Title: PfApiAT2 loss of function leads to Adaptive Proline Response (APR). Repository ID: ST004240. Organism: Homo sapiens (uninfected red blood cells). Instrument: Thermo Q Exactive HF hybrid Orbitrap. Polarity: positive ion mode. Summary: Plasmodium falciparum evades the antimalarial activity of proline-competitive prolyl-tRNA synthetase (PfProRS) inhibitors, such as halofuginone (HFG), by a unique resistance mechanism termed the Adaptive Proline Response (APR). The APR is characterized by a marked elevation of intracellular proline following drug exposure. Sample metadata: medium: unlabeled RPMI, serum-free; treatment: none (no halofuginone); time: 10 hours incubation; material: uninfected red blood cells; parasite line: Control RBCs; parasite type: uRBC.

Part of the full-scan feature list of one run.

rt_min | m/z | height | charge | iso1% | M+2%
6.79 | 258.279 | 2.5e5 | - | - | -
6.79 | 128.131 | 7.4e5 | - | - | -
6.79 | 288.289 | 3.7e5 | 1 | 19 | -
6.80 | 130.050 | 7.7e5 | - | - | -
6.80 | 102.128 | 2.0e6 | - | - | -
6.80 | 83.060 | 6.6e5 | - | - | -
6.80 | 274.085 | 2.3e5 | - | - | -
6.80 | 75.100 | 9.2e5 | - | - | -
6.80 | 186.213 | 3.7e5 | - | - | -
6.80 | 184.170 | 3.6e5 | - | - | -
6.81 | 163.053 | 2.7e5 | - | - | -
6.81 | 141.958 | 8.3e5 | - | - | -
6.81 | 172.956 | 3.3e5 | - | - | -
6.81 | 72.081 | 3.2e5 | - | - | -
6.82 | 118.065 | 7.7e5 | - | - | -
6.82 | 102.128 | 1.7e6 | - | - | -
6.82 | 371.326 | 6.2e5 | 1 | 19 | -
6.82 | 776.578 | 4.2e5 | 1 | 42 | 18
6.84 | 386.326 | 3.6e5 | 1 | 31 | -
6.84 | 774.563 | 2.8e5 | 1 | 54 | -
6.85 | 138.127 | 1.9e6 | - | - | -
6.85 | 118.065 | 7.6e5 | - | - | -
6.85 | 678.505 | 4.2e5 | 1 | 41 | 10
6.85 | 301.284 | 3.5e5 | - | - | -
6.85 | 369.084 | 3.4e5 | - | - | -
6.85 | 210.050 | 3.3e5 | 1 | 13 | -
6.85 | 114.092 | 2.8e5 | - | - | -
6.85 | 262.102 | 2.6e5 | - | - | -
6.85 | 127.125 | 1.7e6 | - | - | -
6.85 | 231.116 | 6.0e5 | - | - | -
6.85 | 196.118 | 2.6e5 | - | - | -
6.85 | 214.100 | 2.6e5 | - | - | -
6.86 | 218.100 | 1.3e6 | 1 | 10 | -
6.86 | 157.110 | 2.8e5 | - | - | -
6.87 | 564.359 | 3.4e5 | - | - | -
6.88 | 139.131 | 6.5e5 | - | - | -
6.88 | 114.066 | 1.1e6 | - | - | -
6.89 | 174.149 | 2.9e5 | - | - | -
6.89 | 104.107 | 1.6e6 | - | - | -
6.89 | 83.060 | 7.2e5 | - | - | -
6.90 | 118.086 | 4.3e5 | - | - | -
6.90 | 186.228 | 2.4e5 | - | - | -
6.90 | 100.112 | 2.4e5 | - | - | -
6.91 | 114.066 | 8.0e5 | - | - | -
6.93 | 165.055 | 1.3e6 | - | - | -
6.93 | 129.139 | 1.2e6 | 1 | 9 | -
6.93 | 188.228 | 4.0e5 | - | - | -
6.94 | 136.076 | 8.2e5 | 1 | 9 | -
6.94 | 144.982 | 6.5e5 | - | - | -
6.94 | 230.140 | 5.2e5 | 1 | 16 | -
6.94 | 112.112 | 3.0e5 | - | - | -
6.95 | 165.054 | 1.6e6 | 1 | 11 | -
6.95 | 83.060 | 8.1e5 | - | - | -
6.95 | 247.166 | 3.4e5 | 1 | 18 | -
6.96 | 118.065 | 8.0e5 | - | - | -
6.96 | 226.045 | 6.6e5 | 1 | 12 | -
6.96 | 158.154 | 5.0e5 | - | - | -
6.96 | 200.085 | 4.9e5 | - | - | -
6.97 | 365.277 | 3.7e5 | 1 | 25 | -
6.97 | 72.081 | 4.2e5 | - | - | -
6.98 | 343.295 | 1.1e6 | 1 | 21 | -
6.98 | 102.128 | 1.4e6 | - | - | -
6.98 | 204.226 | 3.7e5 | - | - | -
7.00 | 308.127 | 3.7e5 | - | - | -
7.00 | 186.231 | 3.0e5 | - | - | -
7.01 | 72.081 | 3.2e5 | - | - | -
7.02 | 86.096 | 3.0e5 | - | - | -
7.02 | 83.060 | 5.8e5 | - | - | -
7.02 | 118.123 | 3.1e5 | - | - | -
7.02 | 87.055 | 2.6e5 | - | - | -
7.03 | 132.102 | 7.1e5 | - | - | -
7.04 | 90.184 | 3.6e5 | - | - | -
7.04 | 90.091 | 3.2e5 | - | - | -
7.04 | 398.842 | 2.8e5 | 2 | 35 | -
7.05 | 246.090 | 2.0e6 | - | - | -
7.05 | 90.408 | 1.4e6 | - | - | -
7.05 | 90.520 | 1.1e6 | - | - | -
7.05 | 90.518 | 5.0e5 | - | - | -
7.05 | 122.081 | 4.1e5 | - | - | -
7.05 | 150.128 | 3.2e5 | 1 | 16 | -
7.05 | 697.210 | 3.1e5 | 1 | 53 | 38
7.06 | 90.408 | 2.1e6 | - | - | -
7.06 | 398.340 | 4.3e5 | 1 | 23 | -
7.06 | 147.076 | 1.6e6 | - | - | -
7.06 | 75.100 | 7.8e5 | - | - | -
7.07 | 90.183 | 2.9e5 | - | - | -
7.07 | 184.073 | 1.9e6 | - | - | -
7.07 | 90.407 | 6.9e5 | - | - | -
7.07 | 90.296 | 3.7e5 | - | - | -
7.07 | 608.385 | 2.6e5 | 1 | 29 | -
7.08 | 799.667 | 1.4e6 | - | - | -
7.08 | 163.133 | 1.4e6 | - | - | -
7.08 | 678.469 | 3.2e5 | - | - | -
7.08 | 165.113 | 1.2e6 | - | - | -
7.09 | 101.071 | 1.2e6 | 1 | 5 | -
7.09 | 797.652 | 2.8e5 | 1 | 62 | -
7.10 | 75.100 | 9.6e5 | - | - | -
7.10 | 87.294 | 2.4e5 | - | - | -
7.12 | 192.159 | 8.4e5 | - | - | -
7.12 | 783.636 | 7.9e5 | 1 | 57 | -
7.12 | 176.066 | 6.8e5 | 1 | 8 | -
7.12 | 102.128 | 1.2e6 | - | - | -
7.12 | 72.081 | 3.5e5 | - | - | -
7.14 | 129.139 | 8.9e5 | 1 | 10 | -
7.14 | 118.065 | 7.3e5 | - | - | -
7.14 | 214.081 | 3.7e5 | - | - | -
7.14 | 163.133 | 1.5e6 | - | - | -
7.14 | 759.635 | 1.1e6 | 1 | 47 | -
7.14 | 101.071 | 6.8e5 | - | - | -
7.15 | 757.620 | 1.0e6 | 1 | 47 | -
7.15 | 124.087 | 8.6e5 | - | - | -
7.15 | 186.214 | 3.2e5 | - | - | -
7.15 | 150.058 | 1.5e6 | - | - | -
7.16 | 186.213 | 3.4e5 | - | - | -
7.16 | 102.128 | 1.4e6 | - | - | -
7.16 | 129.139 | 1.0e6 | - | - | -
7.16 | 118.123 | 4.1e5 | - | - | -
7.16 | 90.977 | 4.0e5 | - | - | -
7.17 | 186.230 | 2.5e5 | - | - | -
7.18 | 133.032 | 7.3e5 | 1 | 6 | -
7.18 | 194.022 | 3.0e5 | - | - | -
7.18 | 104.053 | 3.4e5 | - | - | -
7.20 | 129.139 | 9.2e5 | - | - | -
7.20 | 292.132 | 7.1e5 | 1 | 13 | 7
7.20 | 83.060 | 5.1e5 | - | - | -
7.21 | 214.100 | 2.4e5 | - | - | -
7.22 | 650.438 | 8.7e5 | 1 | 35 | 10
7.22 | 144.982 | 6.8e5 | - | - | -
7.22 | 186.213 | 3.3e5 | - | - | -
7.22 | 706.589 | 1.8e6 | 1 | 24 | 5
7.22 | 163.133 | 1.6e6 | - | - | -
7.22 | 753.586 | 1.5e6 | 1 | 50 | 10
7.22 | 278.116 | 1.2e6 | 1 | 11 | -
7.22 | 176.066 | 9.8e5 | - | - | -
7.22 | 751.570 | 8.3e5 | 1 | 54 | -
7.22 | 122.081 | 5.0e5 | - | - | -
7.22 | 81.288 | 3.6e5 | - | - | -
7.22 | 728.569 | 3.6e5 | - | - | -
7.22 | 186.215 | 3.5e5 | - | - | -
7.22 | 87.100 | 2.6e5 | - | - | -
7.25 | 75.100 | 9.5e5 | - | - | -
7.25 | 72.081 | 2.9e5 | - | - | -
7.25 | 182.985 | 5.4e5 | - | - | -
7.25 | 141.958 | 4.9e5 | - | - | -
7.26 | 717.589 | 1.1e6 | 1 | 45 | 10
7.26 | 75.100 | 8.8e5 | - | - | -
7.26 | 260.124 | 6.4e5 | 1 | 12 | -
7.26 | 78.173 | 1.6e6 | - | - | -
7.26 | 78.172 | 7.3e5 | - | - | -
7.26 | 741.529 | 3.2e5 | 1 | 33 | -
7.26 | 739.571 | 2.8e5 | 1 | 51 | 20
7.27 | 163.133 | 1.4e6 | - | - | -
7.27 | 206.103 | 3.5e5 | - | - | -
7.27 | 80.616 | 5.2e5 | - | - | -
7.28 | 343.285 | 8.9e5 | 2 | 44 | -
7.28 | 186.218 | 3.6e5 | - | - | -
7.28 | 78.285 | 1.1e6 | - | - | -
7.28 | 78.284 | 4.5e5 | - | - | -
7.29 | 86.096 | 1.1e6 | - | - | -
7.29 | 726.057 | 7.0e5 | - | - | -
7.30 | 685.563 | 2.3e5 | 1 | 37 | -
7.30 | 80.616 | 7.8e5 | - | - | -
7.30 | 690.561 | 4.5e5 | 1 | 30 | -
7.30 | 80.728 | 2.9e5 | - | - | -
7.30 | 72.081 | 2.7e5 | - | - | -
7.30 | 80.615 | 3.3e5 | - | - | -
7.31 | 442.260 | 2.8e5 | 2 | 49 | -
7.31 | 104.107 | 2.0e6 | 1 | 6 | -
7.31 | 80.948 | 2.8e5 | - | - | -
7.32 | 689.558 | 1.0e6 | - | - | -
7.33 | 675.542 | 5.8e5 | 1 | 57 | -
7.34 | 791.527 | 8.1e5 | 1 | 56 | -
7.34 | 216.922 | 7.7e5 | - | - | -
7.34 | 123.092 | 5.5e5 | - | - | -
7.34 | 711.539 | 1.7e6 | 1 | 42 | -
7.34 | 779.527 | 5.0e5 | 1 | 46 | -
7.34 | 210.053 | 4.4e5 | - | - | -
7.34 | 271.132 | 2.8e5 | - | - | -
7.34 | 306.192 | 2.2e5 | - | - | -
7.35 | 185.115 | 2.1e6 | - | - | -
7.35 | 337.113 | 1.2e6 | 1 | 12 | -
7.35 | 188.070 | 1.1e6 | - | - | -
7.35 | 703.363 | 6.1e5 | - | - | -
7.35 | 515.263 | 4.7e5 | 1 | 37 | -
7.35 | 218.152 | 3.2e5 | - | - | -
7.36 | 668.869 | 1.1e6 | - | - | -
7.36 | 737.358 | 6.8e5 | - | - | -
7.36 | 70.540 | 6.0e5 | - | - | -
7.36 | 85.649 | 4.4e5 | - | - | -
7.36 | 93.203 | 3.8e5 | - | - | -
7.36 | 238.067 | 3.6e5 | - | - | -
7.36 | 100.757 | 2.7e5 | - | - | -
7.36 | 132.003 | 9.5e5 | - | - | -
7.36 | 765.511 | 8.5e5 | 1 | 42 | -
7.36 | 78.095 | 5.4e5 | - | - | -
7.36 | 227.342 | 2.5e5 | - | - | -
7.36 | 420.884 | 2.4e5 | - | - | -
7.36 | 129.052 | 2.3e5 | - | - | -
7.37 | 704.867 | 6.2e5 | - | - | -
7.37 | 669.371 | 3.3e5 | 2 | 57 | -
7.38 | 186.118 | 2.7e5 | - | - | -
7.38 | 636.879 | 6.4e5 | - | - | -
7.38 | 304.058 | 3.8e5 | - | - | -
7.38 | 226.564 | 2.6e5 | - | - | -
7.38 | 771.351 | 8.0e5 | - | - | -
7.38 | 362.917 | 6.9e5 | - | - | -
7.38 | 772.854 | 6.4e5 | - | - | -
7.38 | 277.098 | 5.3e5 | - | - | -
7.38 | 296.943 | 2.3e5 | - | - | -
7.39 | 737.858 | 3.7e5 | - | - | -
7.39 | 226.970 | 3.6e5 | - | - | -
7.40 | 90.980 | 7.4e5 | - | - | -
7.41 | 90.972 | 5.1e5 | - | - | -
7.41 | 90.981 | 3.6e5 | - | - | -
7.42 | 220.167 | 3.7e5 | - | - | -
7.42 | 203.223 | 8.7e5 | - | - | -
7.42 | 90.973 | 5.4e5 | - | - | -
7.43 | 74.096 | 2.1e6 | - | - | -
7.45 | 90.974 | 8.0e5 | - | - | -
7.45 | 78.095 | 3.5e5 | - | - | -
7.47 | 129.139 | 3.3e5 | - | - | -
7.47 | 218.920 | 2.3e5 | - | - | -
7.47 | 214.079 | 2.2e5 | - | - | -
7.49 | 118.065 | 5.8e5 | - | - | -
7.50 | 72.081 | 9.8e5 | - | - | -
7.50 | 304.894 | 3.6e5 | - | - | -
7.51 | 164.930 | 1.4e6 | - | - | -
7.51 | 104.107 | 7.3e5 | - | - | -
7.51 | 222.098 | 3.1e5 | - | - | -
7.51 | 83.060 | 5.9e5 | - | - | -
7.51 | 186.213 | 3.4e5 | - | - | -
7.52 | 103.131 | 1.6e6 | - | - | -
7.52 | 144.982 | 8.5e5 | - | - | -
7.53 | 104.107 | 1.0e6 | - | - | -
7.53 | 83.060 | 6.0e5 | - | - | -
7.54 | 186.215 | 2.6e5 | - | - | -
7.54 | 458.861 | 2.3e5 | - | - | -
7.55 | 436.879 | 2.5e5 | - | - | -
7.55 | 368.892 | 2.3e5 | - | - | -
7.55 | 254.899 | 1.4e6 | - | - | -
7.55 | 322.886 | 1.0e6 | - | - | -
7.55 | 298.024 | 9.4e5 | 1 | 8 | -
7.55 | 390.874 | 4.1e5 | - | - | -
7.55 | 616.176 | 3.2e5 | - | - | -
7.56 | 306.075 | 1.8e6 | 1 | 9 | 2
7.56 | 125.130 | 2.6e5 | - | - | -
7.56 | 238.088 | 3.2e5 | - | - | -
7.57 | 118.123 | 1.0e6 | - | - | -
7.57 | 300.904 | 8.4e5 | - | - | -
7.57 | 283.019 | 4.9e5 | - | - | -
7.57 | 232.129 | 2.6e5 | - | - | -
7.57 | 305.000 | 2.6e5 | - | - | -
7.57 | 385.198 | 2.5e5 | - | - | -
7.57 | 137.046 | 8.1e5 | - | - | -
7.57 | 157.097 | 7.2e5 | - | - | -
7.57 | 374.858 | 5.6e5 | - | - | -
7.57 | 393.018 | 3.7e5 | 1 | 14 | -
7.57 | 184.108 | 3.1e5 | 1 | 13 | -
7.57 | 172.094 | 2.9e5 | - | - | -
7.58 | 371.036 | 9.1e5 | 1 | 14 | -
7.58 | 352.876 | 4.1e5 | - | - | -
7.58 | 442.845 | 2.9e5 | - | - | -
7.58 | 349.054 | 9.7e5 | 1 | 10 | -
7.58 | 186.230 | 3.0e5 | - | - | -
7.59 | 144.982 | 1.1e6 | - | - | -
7.59 | 214.079 | 3.4e5 | - | - | -
7.59 | 306.870 | 7.2e5 | - | - | -
7.59 | 426.829 | 2.7e5 | - | - | -
7.60 | 404.847 | 6.1e5 | - | - | -
7.60 | 182.985 | 3.7e5 | - | - | -
7.60 | 132.102 | 3.6e5 | - | - | -
7.60 | 141.958 | 3.4e5 | - | - | -
7.60 | 284.888 | 2.0e6 | - | - | -
7.60 | 244.896 | 5.0e5 | - | - | -
7.60 | 288.289 | 3.7e5 | 1 | 21 | -
7.60 | 164.128 | 3.5e5 | - | - | -
7.60 | 132.077 | 2.5e5 | - | - | -
7.60 | 101.071 | 2.5e5 | - | - | -
7.60 | 100.112 | 2.4e5 | - | - | -
7.61 | 382.865 | 1.9e6 | - | - | -
7.61 | 124.938 | 1.5e6 | - | - | -
7.61 | 124.087 | 8.2e5 | - | - | -
7.61 | 502.825 | 5.2e5 | - | - | -
7.61 | 110.097 | 4.3e5 | - | - | -
7.61 | 147.076 | 3.3e5 | - | - | -
7.61 | 214.100 | 3.3e5 | - | - | -
7.61 | 183.975 | 3.2e5 | - | - | -
7.61 | 215.089 | 2.7e5 | - | - | -
7.61 | 335.313 | 1.8e6 | 1 | 13 | -
7.61 | 202.216 | 1.7e6 | 1 | 12 | -
7.61 | 144.982 | 1.7e6 | 1 | 6 | 47
7.61 | 118.065 | 8.0e5 | 1 | 12 | -
7.61 | 150.112 | 3.2e5 | - | - | -
7.61 | 98.984 | 2.5e5 | - | - | -
7.62 | 284.331 | 1.7e6 | - | - | -
7.62 | 83.060 | 8.4e5 | - | - | -
7.62 | 247.166 | 5.8e5 | - | - | -
7.62 | 230.140 | 4.4e5 | 1 | 18 | -
7.62 | 134.118 | 3.1e5 | - | - | -
7.62 | 546.353 | 3.4e5 | - | - | -
7.62 | 114.092 | 2.9e5 | - | - | -
7.62 | 552.403 | 2.8e5 | 1 | 31 | -
7.63 | 285.334 | 3.4e5 | - | - | -
7.64 | 122.925 | 7.7e5 | - | - | -
7.64 | 398.839 | 5.5e5 | - | - | -
7.64 | 316.878 | 2.8e5 | - | - | -
7.64 | 420.821 | 2.5e5 | - | - | -
7.64 | 322.844 | 2.4e5 | - | - | -
7.64 | 278.880 | 1.4e6 | - | - | -
7.64 | 90.977 | 1.7e6 | - | - | -
7.64 | 248.891 | 8.5e5 | - | - | -
7.64 | 300.862 | 7.7e5 | - | - | -
7.64 | 414.813 | 3.4e5 | - | - | -
7.64 | 214.081 | 3.3e5 | - | - | -
7.64 | 260.870 | 2.6e5 | - | - | -
7.65 | 242.925 | 1.2e6 | 1 | 5 | 9
7.65 | 590.358 | 3.9e5 | 1 | 28 | -
7.65 | 182.902 | 3.9e5 | - | - | -
7.65 | 160.920 | 3.2e5 | - | - | -
7.65 | 316.836 | 6.3e5 | - | - | -
7.65 | 646.288 | 5.1e5 | - | - | -
7.65 | 332.852 | 3.7e5 | - | - | -
7.65 | 564.327 | 2.8e5 | - | - | -
7.65 | 630.314 | 2.5e5 | 1 | 35 | -
7.65 | 338.818 | 2.4e5 | - | - | -
7.66 | 294.854 | 1.0e6 | - | - | -
7.66 | 264.865 | 9.5e5 | - | - | -
7.66 | 106.951 | 5.6e5 | - | - | -
7.66 | 186.232 | 2.8e5 | - | - | -
7.66 | 354.792 | 2.4e5 | - | - | -
7.66 | 332.810 | 5.7e5 | - | - | -
7.66 | 123.928 | 2.9e5 | - | - | -
7.66 | 438.753 | 2.4e5 | - | - | -
7.67 | 102.128 | 2.2e6 | - | - | -
7.67 | 258.899 | 2.0e6 | 1 | 3 | 14
7.67 | 198.876 | 9.4e5 | - | - | -
7.67 | 348.826 | 5.9e5 | - | - | -
7.67 | 310.828 | 5.3e5 | - | - | -
7.67 | 560.311 | 4.0e5 | 1 | 30 | -
7.67 | 370.766 | 2.5e5 | - | - | -
7.67 | 280.839 | 1.5e6 | - | - | -
7.67 | 342.860 | 4.0e5 | - | - | -
7.67 | 432.788 | 3.7e5 | - | - | -
7.67 | 282.837 | 3.2e5 | - | - | -
7.67 | 454.727 | 2.7e5 | - | - | -
7.67 | 516.749 | 2.4e5 | - | - | -
7.68 | 104.107 | 1.4e6 | - | - | -
7.68 | 364.800 | 1.2e6 | - | - | -
7.68 | 366.798 | 3.7e5 | - | - | -
7.68 | 386.740 | 2.4e5 | - | - | -
7.68 | 426.821 | 4.9e5 | - | - | -
7.68 | 402.756 | 2.9e5 | - | - | -
7.68 | 176.894 | 1.3e6 | - | - | -
7.68 | 448.761 | 6.4e5 | - | - | -
7.68 | 112.896 | 5.7e5 | - | - | -
7.68 | 122.919 | 5.5e5 | - | - | -
7.68 | 510.783 | 5.2e5 | 1 | 13 | -
7.68 | 348.784 | 3.6e5 | - | - | -
7.68 | 450.759 | 2.7e5 | - | - | -
7.69 | 382.772 | 8.5e5 | - | - | -
7.69 | 466.734 | 4.7e5 | - | - | -
7.69 | 532.723 | 4.0e5 | - | - | -
7.69 | 616.684 | 3.2e5 | - | - | -
7.69 | 216.848 | 3.2e5 | - | - | -
7.69 | 420.728 | 2.9e5 | - | - | -
7.69 | 122.920 | 6.6e5 | - | - | -
7.70 | 298.811 | 8.4e5 | - | - | -
7.70 | 201.089 | 6.8e5 | 1 | 12 | 8
7.70 | 253.049 | 4.0e5 | - | - | -
7.70 | 254.043 | 3.0e5 | - | - | -
7.70 | 694.679 | 6.1e5 | - | - | -
7.70 | 696.677 | 3.4e5 | - | - | -
7.71 | 526.757 | 2.2e6 | 1 | 7 | -
7.71 | 626.692 | 1.5e6 | - | - | -
7.71 | 123.928 | 1.2e6 | - | - | -
7.71 | 207.889 | 1.1e6 | - | - | -
7.71 | 710.653 | 1.0e6 | 1 | 12 | 67
7.71 | 628.690 | 9.2e5 | 1 | 11 | 24
7.71 | 548.697 | 7.9e5 | - | - | -
7.71 | 610.718 | 7.7e5 | - | - | -
7.71 | 632.658 | 6.7e5 | - | - | -
7.71 | 293.848 | 5.6e5 | - | - | -
7.71 | 459.773 | 4.5e5 | - | - | -
7.71 | 634.656 | 3.6e5 | - | - | -
7.71 | 209.887 | 2.4e5 | - | - | -
7.72 | 418.730 | 5.9e5 | - | - | -
7.72 | 778.640 | 4.3e5 | - | - | -
7.72 | 358.834 | 1.7e6 | - | - | -
7.72 | 464.735 | 1.2e6 | - | - | -
7.72 | 528.755 | 9.5e5 | - | - | -
7.72 | 210.882 | 9.2e5 | - | - | -
7.72 | 444.793 | 8.5e5 | - | - | -
7.72 | 794.614 | 7.7e5 | 1 | 13 | 83
7.72 | 462.765 | 5.9e5 | - | - | -
7.72 | 360.832 | 4.9e5 | - | - | -
7.72 | 550.696 | 3.9e5 | - | - | -
7.72 | 716.618 | 3.5e5 | - | - | -
7.72 | 294.843 | 1.6e6 | - | - | -
7.72 | 612.716 | 4.6e5 | - | - | -
7.72 | 780.638 | 3.8e5 | - | - | -
